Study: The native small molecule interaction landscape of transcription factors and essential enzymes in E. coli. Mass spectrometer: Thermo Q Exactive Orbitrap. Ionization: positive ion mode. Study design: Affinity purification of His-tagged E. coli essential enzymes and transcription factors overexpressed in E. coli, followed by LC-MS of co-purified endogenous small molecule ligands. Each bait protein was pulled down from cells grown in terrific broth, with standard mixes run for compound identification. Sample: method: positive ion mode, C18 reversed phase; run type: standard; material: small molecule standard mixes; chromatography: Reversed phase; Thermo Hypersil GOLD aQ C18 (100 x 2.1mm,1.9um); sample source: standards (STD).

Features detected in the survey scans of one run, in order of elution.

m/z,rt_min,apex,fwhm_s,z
417.840,0.12,6.9e4,24,-
371.846,0.12,4.8e4,21,-
383.812,0.12,4.6e4,21,-
351.839,0.12,4.0e4,14,-
408.788,0.14,1.9e5,14,-
327.863,0.14,1.1e5,23,-
340.897,0.14,9.2e4,25,-
313.848,0.14,6.5e4,19,-
395.849,0.14,4.5e4,21,-
371.772,0.14,4.4e4,24,-
369.850,0.14,4.1e4,16,-
406.792,0.14,3.9e4,15,-
271.858,0.14,3.3e4,21,-
380.803,0.14,3.3e4,10,-
216.920,0.14,2.6e4,25,-
391.825,0.14,2.2e4,4,-
162.969,0.15,1.6e5,23,-
159.946,0.15,1.2e5,24,-
383.866,0.15,9.2e4,24,-
293.896,0.15,8.9e4,18,-
494.733,0.15,7.2e4,14,-
176.951,0.15,6.7e4,13,-
159.982,0.15,6.5e4,18,-
281.876,0.15,6.1e4,15,-
324.853,0.15,6.0e4,18,-
196.883,0.15,5.4e4,13,-
213.886,0.15,5.3e4,20,-
404.793,0.15,5.0e4,13,-
177.949,0.15,4.8e4,14,-
270.859,0.15,4.3e4,23,-
260.898,0.15,4.1e4,23,-
261.881,0.15,3.9e4,14,-
280.916,0.15,3.7e4,19,-
175.988,0.15,3.6e4,17,-
307.913,0.15,3.5e4,20,-
251.886,0.15,3.3e4,18,-
198.928,0.15,3.2e4,23,-
395.817,0.15,3.2e4,15,-
313.884,0.15,3.1e4,17,-
341.879,0.15,3.1e4,24,-
